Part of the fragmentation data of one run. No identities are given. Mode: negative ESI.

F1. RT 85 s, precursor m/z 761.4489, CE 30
761.2357 | 6 / 761.4516 | 1000 / 761.5315 | 37 / 761.5804 | 6

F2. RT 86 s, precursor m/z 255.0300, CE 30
41.9994 | 198 / 61.9891 | 588 / 75.0094 | 1000 / 80.9642 | 61 / 107.9728 | 212 / 111.0214 | 573 / 143.0186 | 406 / 175.0247 | 359 / 175.0906 | 809

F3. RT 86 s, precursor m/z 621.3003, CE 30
111.0198 | 1000 / 577.2462 | 219

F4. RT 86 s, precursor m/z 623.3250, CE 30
111.0195 | 1000 / 253.0923 | 84 / 283.2439 | 61 / 327.2320 | 438

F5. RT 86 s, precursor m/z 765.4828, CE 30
765.4848 | 1000

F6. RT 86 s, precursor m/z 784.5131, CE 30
748.5289 | 133 / 748.5540 | 98 / 765.4875 | 1000 / 784.5207 | 612

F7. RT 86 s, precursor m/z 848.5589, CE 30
736.5384 | 1000 / 763.4672 | 63 / 766.4860 | 59

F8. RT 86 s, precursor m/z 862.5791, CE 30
750.5540 | 1000

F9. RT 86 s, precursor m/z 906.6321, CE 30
111.0209 | 949 / 397.1283 | 146 / 750.5245 | 200 / 750.5582 | 1000 / 828.5895 | 140 / 832.6520 | 421 / 846.4403 | 354 / 846.4734 | 637

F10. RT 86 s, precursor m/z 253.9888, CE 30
41.9998 | 194 / 61.9900 | 1000 / 111.0205 | 284 / 147.0104 | 145 / 175.0005 | 317

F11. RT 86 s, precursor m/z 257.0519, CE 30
41.9994 | 132 / 95.9348 | 1000 / 96.9622 | 134

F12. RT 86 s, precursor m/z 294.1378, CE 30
61.9878 | 33 / 79.9577 | 112 / 114.0235 | 67 / 124.0014 | 46 / 124.0101 | 255 / 294.1348 | 1000

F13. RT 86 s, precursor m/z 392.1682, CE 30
61.9902 | 1000 / 73.0313 | 395 / 124.0122 | 643 / 142.0553 | 413 / 149.0366 | 704

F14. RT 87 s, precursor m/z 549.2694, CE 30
59.0148 | 43 / 253.0936 | 138 / 253.2182 | 1000 / 275.1986 | 82 / 337.2481 | 57

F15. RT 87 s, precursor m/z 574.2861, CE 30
61.9889 | 1000 / 253.0894 | 46 / 275.1978 | 57 / 277.2152 | 53 / 278.2173 | 57

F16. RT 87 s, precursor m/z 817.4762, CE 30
143.0698 | 43 / 227.1791 | 41 / 289.1778 | 92 / 307.1919 | 1000 / 736.5436 | 331 / 736.5712 | 49 / 743.5365 | 295 / 781.6000 | 126 / 785.5557 | 430 / 796.6268 | 76

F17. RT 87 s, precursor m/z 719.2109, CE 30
111.0192 | 1000 / 253.0913 | 67 / 273.1836 | 114 / 351.0597 | 64 / 399.9803 | 46 / 403.0660 | 92 / 531.1685 | 625 / 535.2137 | 53 / 607.1795 | 479 / 719.2181 | 82

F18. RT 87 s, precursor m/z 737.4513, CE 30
59.0145 | 5 / 71.0127 | 6 / 89.0240 | 30 / 119.0337 | 29 / 161.0442 | 10 / 179.0559 | 36 / 180.0608 | 6 / 539.4570 | 6 / 556.4732 | 15 / 557.4759 | 120 / 575.4750 | 11 / 735.1332 | 7 / 735.1986 | 10 / 737.4546 | 1000

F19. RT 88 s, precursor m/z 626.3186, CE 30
61.9887 | 1000 / 111.0187 | 232 / 275.2079 | 50

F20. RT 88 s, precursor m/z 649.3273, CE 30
111.0199 | 1000

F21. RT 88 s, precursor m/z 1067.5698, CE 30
111.0189 | 1000 / 301.2190 | 162 / 307.1946 | 70 / 397.1252 | 173 / 410.2144 | 108 / 555.2775 | 330 / 556.2870 | 63 / 681.3434 | 244 / 699.3378 | 53 / 699.3644 | 846 / 809.3477 | 114 / 955.5325 | 536 / 955.5676 | 82 / 1007.4619 | 42 / 1067.5763 | 566

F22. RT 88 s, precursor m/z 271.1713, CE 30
79.9595 | 178 / 85.0294 | 87 / 96.9612 | 1000 / 111.0182 | 260 / 125.0183 | 85 / 166.9803 | 49 / 208.9881 | 165

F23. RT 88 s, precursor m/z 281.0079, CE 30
59.0157 | 48 / 61.9885 | 1000 / 124.0108 | 60 / 149.0107 | 116 / 206.0468 | 78

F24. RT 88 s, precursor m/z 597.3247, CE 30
253.0975 | 168 / 257.2276 | 43 / 301.2189 | 1000

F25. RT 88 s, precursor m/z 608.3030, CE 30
52.0155 | 40 / 54.0350 | 212 / 61.9908 | 59 / 95.9743 | 91 / 98.0261 | 1000 / 253.0852 | 119 / 301.2117 | 65 / 532.1722 | 602

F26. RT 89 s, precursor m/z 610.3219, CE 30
54.0358 | 133 / 98.0248 | 1000 / 275.2076 | 113 / 534.1525 | 131

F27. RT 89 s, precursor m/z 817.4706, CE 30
307.1891 | 1000 / 708.4850 | 132 / 785.5426 | 330 / 817.4820 | 236

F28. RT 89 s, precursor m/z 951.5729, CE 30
863.4882 | 36 / 863.5323 | 8 / 919.5457 | 100 / 919.6141 | 8 / 948.5588 | 5 / 951.5786 | 1000

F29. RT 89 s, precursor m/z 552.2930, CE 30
41.9991 | 57 / 59.0169 | 68 / 61.9891 | 530 / 175.0098 | 117 / 253.0955 | 379 / 254.0982 | 112 / 255.2349 | 662 / 256.2397 | 1000 / 273.1868 | 87 / 347.2542 | 214 / 347.2820 | 99

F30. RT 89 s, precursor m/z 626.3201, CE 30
61.9888 | 1000 / 111.0205 | 187 / 112.0238 | 116

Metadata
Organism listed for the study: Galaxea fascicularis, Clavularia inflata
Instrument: ABI Sciex 6600 TripleTOF
Sample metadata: material: whole coral holobiont; time: 72 h; method: HILIC, negative mode; treatment: heat stress (33 °C); chromatography: HILIC; ACQUITY UPLC BEH Amide (100 x 2.1mm,1.7um)
Dataset: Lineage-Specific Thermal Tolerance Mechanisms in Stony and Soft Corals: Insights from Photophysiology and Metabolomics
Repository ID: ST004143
